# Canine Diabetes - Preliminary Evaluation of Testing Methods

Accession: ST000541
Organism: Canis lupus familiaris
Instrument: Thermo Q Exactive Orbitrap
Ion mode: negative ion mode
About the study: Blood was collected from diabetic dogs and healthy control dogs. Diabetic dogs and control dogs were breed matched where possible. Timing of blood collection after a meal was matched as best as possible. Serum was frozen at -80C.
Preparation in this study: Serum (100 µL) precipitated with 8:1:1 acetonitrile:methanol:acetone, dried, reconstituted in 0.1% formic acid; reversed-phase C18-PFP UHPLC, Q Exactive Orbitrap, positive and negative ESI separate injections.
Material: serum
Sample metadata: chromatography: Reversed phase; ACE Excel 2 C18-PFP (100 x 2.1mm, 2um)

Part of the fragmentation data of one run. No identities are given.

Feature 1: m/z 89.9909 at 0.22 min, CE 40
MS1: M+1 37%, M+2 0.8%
m/z,Abundance
60.9924,100
61.9958,4
89.9911,5

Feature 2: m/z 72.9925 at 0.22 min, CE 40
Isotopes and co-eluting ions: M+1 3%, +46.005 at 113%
m/z,Abundance
67.0340,1
72.9925,100

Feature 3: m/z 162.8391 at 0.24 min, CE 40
m/z,Abundance
65.9180,3
71.9599,3
73.0182,3
85.0756,3
118.9928,12
162.8391,100

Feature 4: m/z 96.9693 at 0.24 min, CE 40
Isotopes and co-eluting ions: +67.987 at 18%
m/z,Abundance
78.9585,100
96.9691,17

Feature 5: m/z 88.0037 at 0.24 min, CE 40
m/z,Abundance
60.0880,3
60.9924,100
64.0772,2
80.9197,2

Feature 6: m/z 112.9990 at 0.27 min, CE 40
m/z,Abundance
68.9952,100

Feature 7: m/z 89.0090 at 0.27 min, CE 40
m/z,Abundance
60.9924,100

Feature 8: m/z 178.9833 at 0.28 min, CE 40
m/z,Abundance
59.0131,4
60.9924,20
88.9876,100
90.9778,3
90.9978,15
96.9882,9
122.9590,4
134.9682,18
134.9881,15
150.9543,5

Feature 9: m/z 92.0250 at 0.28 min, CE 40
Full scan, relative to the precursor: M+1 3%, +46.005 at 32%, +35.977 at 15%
m/z,Abundance
62.9967,3
65.0139,100
92.0250,22

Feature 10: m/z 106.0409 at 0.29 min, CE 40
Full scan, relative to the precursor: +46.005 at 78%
m/z,Abundance
92.0853,64
98.7915,45
106.0413,100

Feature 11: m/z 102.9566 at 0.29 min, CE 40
m/z,Abundance
59.0133,100
65.9980,3
92.0836,2

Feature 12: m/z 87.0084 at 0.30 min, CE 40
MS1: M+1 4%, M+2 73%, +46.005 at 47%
m/z,Abundance
53.7547,6
87.0083,100

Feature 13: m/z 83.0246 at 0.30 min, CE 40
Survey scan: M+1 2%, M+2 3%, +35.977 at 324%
m/z,Abundance
68.0013,2
73.1783,1
83.0247,100

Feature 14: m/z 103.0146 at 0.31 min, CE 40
m/z,Abundance
59.0132,100
74.9612,2

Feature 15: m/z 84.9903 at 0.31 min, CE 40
m/z,Abundance
57.9927,100

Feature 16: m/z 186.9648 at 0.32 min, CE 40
m/z,Abundance
53.3281,6
60.9926,35
88.9877,100
132.9173,10
138.3065,6

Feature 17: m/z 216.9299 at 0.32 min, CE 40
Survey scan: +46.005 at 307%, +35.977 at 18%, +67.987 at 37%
m/z,Abundance
53.9856,6
69.9492,6
88.9880,12
90.9711,58
92.0828,27
144.9457,100

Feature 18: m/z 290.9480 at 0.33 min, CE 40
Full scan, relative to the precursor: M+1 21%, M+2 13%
m/z,Abundance
74.9933,19
117.0695,11
128.9680,100
254.9756,12
286.3358,11

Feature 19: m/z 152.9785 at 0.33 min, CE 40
m/z,Abundance
64.9983,52
98.9842,26
108.9688,10
108.9889,100
129.8494,6
152.9784,10

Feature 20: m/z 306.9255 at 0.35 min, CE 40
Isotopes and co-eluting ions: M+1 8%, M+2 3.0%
m/z,Abundance
90.9710,31
144.9455,100
216.9306,14

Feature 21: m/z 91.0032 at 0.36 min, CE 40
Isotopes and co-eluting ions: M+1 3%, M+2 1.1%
m/z,Abundance
60.9924,48
61.9960,43
62.9968,100
65.0140,30
72.9926,28

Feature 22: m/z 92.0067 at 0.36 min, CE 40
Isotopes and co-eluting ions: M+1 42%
m/z,Abundance
60.9926,2
62.9969,9
65.0138,100

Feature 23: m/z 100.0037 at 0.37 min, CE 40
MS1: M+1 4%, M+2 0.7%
m/z,Abundance
72.9926,100
100.0037,12

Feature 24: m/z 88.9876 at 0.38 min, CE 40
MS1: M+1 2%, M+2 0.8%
m/z,Abundance
60.9925,100
88.9876,63

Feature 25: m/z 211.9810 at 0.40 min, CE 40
m/z,Abundance
51.1845,38
57.5510,36
72.9928,100
82.6702,38
82.8208,40
122.7253,40

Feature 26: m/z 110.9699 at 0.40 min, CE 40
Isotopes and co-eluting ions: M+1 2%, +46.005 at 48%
m/z,Abundance
58.1377,85
64.6828,79
65.9980,100
81.8067,82
110.9699,86

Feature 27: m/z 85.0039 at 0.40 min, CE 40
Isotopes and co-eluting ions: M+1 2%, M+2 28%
m/z,Abundance
57.9928,6
85.0039,100

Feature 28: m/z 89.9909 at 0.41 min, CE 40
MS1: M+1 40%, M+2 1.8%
m/z,Abundance
60.9924,100
61.9958,4
89.9912,5

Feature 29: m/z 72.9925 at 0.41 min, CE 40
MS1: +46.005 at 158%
m/z,Abundance
53.1574,1
72.9926,100

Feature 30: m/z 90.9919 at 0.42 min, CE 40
m/z,Abundance
60.9924,79
61.9958,23
62.9967,100
65.0007,13
65.0139,23
72.9926,31
90.9921,90

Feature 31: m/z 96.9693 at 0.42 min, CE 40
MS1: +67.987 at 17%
m/z,Abundance
78.9585,100
96.9691,15

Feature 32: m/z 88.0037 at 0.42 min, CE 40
m/z,Abundance
60.9924,100
66.6783,4
74.5746,4

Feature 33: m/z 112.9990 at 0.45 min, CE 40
m/z,Abundance
68.9952,100

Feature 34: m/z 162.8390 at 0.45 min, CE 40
m/z,Abundance
72.9925,7
77.9175,4
81.9537,4
83.9428,4
118.9929,18
136.8797,4
162.8391,100

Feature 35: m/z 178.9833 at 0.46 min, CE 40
m/z,Abundance
59.0131,3
60.9925,37
71.0132,2
88.9877,100
90.9780,2
90.9978,16
92.0865,6
96.9889,3
122.9595,3
134.9681,16
134.9883,11
150.9538,4

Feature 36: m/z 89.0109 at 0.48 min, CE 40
m/z,Abundance
60.9924,100

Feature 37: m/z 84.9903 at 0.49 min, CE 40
m/z,Abundance
57.9927,100

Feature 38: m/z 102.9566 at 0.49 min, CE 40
m/z,Abundance
59.0131,100
65.9980,2
74.9615,2
75.0086,2

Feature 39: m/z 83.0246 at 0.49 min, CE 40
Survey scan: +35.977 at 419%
m/z,Abundance
68.0010,2
78.7778,1
80.3009,1
83.0247,100

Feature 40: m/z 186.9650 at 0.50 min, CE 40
m/z,Abundance
60.9926,28
69.9237,5
83.9846,4
88.9877,100
92.0854,7
142.9272,6

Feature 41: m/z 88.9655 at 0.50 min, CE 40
m/z,Abundance
60.9924,100

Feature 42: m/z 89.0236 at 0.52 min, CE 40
m/z,Abundance
60.9924,100

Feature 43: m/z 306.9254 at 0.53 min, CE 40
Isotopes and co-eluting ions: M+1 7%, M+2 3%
m/z,Abundance
90.9710,32
144.9456,100
216.9307,15

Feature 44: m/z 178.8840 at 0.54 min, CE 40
m/z,Abundance
60.9925,23
88.9877,100
90.9977,39
96.9888,6
122.9590,2
134.9683,16
134.9882,30

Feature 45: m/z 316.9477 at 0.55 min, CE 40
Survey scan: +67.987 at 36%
m/z,Abundance
68.9560,64
83.9135,84
112.9855,100
114.0617,80
253.1403,66
279.3122,67

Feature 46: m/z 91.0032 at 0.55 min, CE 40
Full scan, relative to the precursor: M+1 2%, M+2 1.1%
m/z,Abundance
60.9925,90
61.9959,25
62.9967,100
72.9926,30

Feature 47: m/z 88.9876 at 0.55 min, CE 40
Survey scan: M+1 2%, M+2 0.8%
m/z,Abundance
60.9924,100
88.9876,68

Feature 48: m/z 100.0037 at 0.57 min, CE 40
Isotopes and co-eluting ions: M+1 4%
m/z,Abundance
72.9925,100
100.0037,12

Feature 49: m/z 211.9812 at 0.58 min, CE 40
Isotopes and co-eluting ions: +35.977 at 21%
m/z,Abundance
54.5704,62
58.4188,53
59.6794,58
72.9925,100
87.9440,61

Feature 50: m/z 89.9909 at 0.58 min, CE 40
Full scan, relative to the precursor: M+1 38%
m/z,Abundance
60.9924,100
61.9957,4
89.9911,5

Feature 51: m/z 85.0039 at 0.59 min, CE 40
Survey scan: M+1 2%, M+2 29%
m/z,Abundance
57.9928,7
85.0039,100

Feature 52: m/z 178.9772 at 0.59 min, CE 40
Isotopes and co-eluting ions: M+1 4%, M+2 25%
m/z,Abundance
60.9924,25
88.9878,83
90.9978,100
94.9928,8
96.9885,7
122.9590,7
134.9680,20
134.9883,79
150.9538,4
178.9781,11

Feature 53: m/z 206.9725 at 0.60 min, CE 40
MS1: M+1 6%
m/z,Abundance
59.0132,3
73.0290,6
75.0026,45
92.0807,4
92.0854,4
94.9928,4
118.9931,100
125.8734,3
127.8706,13
131.9314,2
161.0464,4
162.8399,3
162.9828,67
174.1219,3
206.9734,17

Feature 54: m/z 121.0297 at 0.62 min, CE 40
m/z,Abundance
50.7831,9
59.7790,9
72.6640,9
75.1441,10
92.0852,12
93.3611,9
97.5325,9
121.0297,100

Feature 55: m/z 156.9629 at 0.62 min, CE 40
m/z,Abundance
60.9924,25
84.9904,28
88.9876,100
102.9884,3
128.9680,3

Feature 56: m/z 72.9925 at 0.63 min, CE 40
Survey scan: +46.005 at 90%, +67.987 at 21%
m/z,Abundance
72.9927,100

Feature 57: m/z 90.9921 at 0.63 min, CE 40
m/z,Abundance
62.9967,100
65.0140,85
90.9920,69

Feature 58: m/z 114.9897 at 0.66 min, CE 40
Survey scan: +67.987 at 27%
m/z,Abundance
51.3221,24
53.0998,23
53.8367,22
56.3132,23
60.0937,22
77.3072,24
92.0815,100
95.2166,25
99.1556,25
108.8325,28

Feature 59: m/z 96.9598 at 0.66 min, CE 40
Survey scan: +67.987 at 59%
m/z,Abundance
78.9585,1
79.9570,5
96.9599,100

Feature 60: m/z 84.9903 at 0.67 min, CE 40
m/z,Abundance
54.0783,25
57.9927,100

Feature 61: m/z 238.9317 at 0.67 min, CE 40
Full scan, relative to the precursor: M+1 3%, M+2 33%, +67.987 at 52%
m/z,Abundance
92.0837,6
94.9251,6
96.9224,3
102.9566,100
112.9861,3
158.9251,2

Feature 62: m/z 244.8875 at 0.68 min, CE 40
m/z,Abundance
70.9520,6
80.7472,6
92.9278,100
102.9568,29

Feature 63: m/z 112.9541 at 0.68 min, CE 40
m/z,Abundance
68.9953,28
82.0719,14
84.9901,100

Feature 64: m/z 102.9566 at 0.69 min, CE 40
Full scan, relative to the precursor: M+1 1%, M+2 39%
m/z,Abundance
50.9068,7
74.9614,100
92.0865,7
102.9567,36

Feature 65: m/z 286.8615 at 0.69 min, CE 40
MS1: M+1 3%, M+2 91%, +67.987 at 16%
m/z,Abundance
92.9278,100
94.9248,10
96.9220,2
102.9567,7
150.8871,2

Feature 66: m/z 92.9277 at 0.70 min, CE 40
m/z,Abundance
88.1040,1
92.9278,100

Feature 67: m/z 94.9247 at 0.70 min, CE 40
m/z,Abundance
94.9248,100

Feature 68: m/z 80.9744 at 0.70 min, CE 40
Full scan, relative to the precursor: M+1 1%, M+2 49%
m/z,Abundance
79.9568,3
80.9164,100
80.9746,1

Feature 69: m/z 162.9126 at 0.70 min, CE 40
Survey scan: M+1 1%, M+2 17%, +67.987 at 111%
m/z,Abundance
94.9248,100
104.0352,5
104.9539,2

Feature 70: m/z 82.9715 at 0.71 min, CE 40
m/z,Abundance
55.0182,41
62.0174,18
66.9587,100

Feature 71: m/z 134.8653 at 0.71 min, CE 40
m/z,Abundance
63.0330,2
74.9617,2
75.0082,3
94.9251,2
134.8656,100

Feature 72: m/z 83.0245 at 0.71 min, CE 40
m/z,Abundance
66.9587,27
83.0247,100

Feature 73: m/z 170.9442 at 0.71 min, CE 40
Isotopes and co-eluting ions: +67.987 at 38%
m/z,Abundance
52.0612,6
71.0133,28
84.1045,6
86.1227,7
92.0857,25
94.9250,100
96.9219,49
102.9571,42
142.9990,12

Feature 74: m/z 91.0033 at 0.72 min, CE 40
m/z,Abundance
61.9957,8
62.8109,9
67.8598,8
68.1484,9
72.9927,100
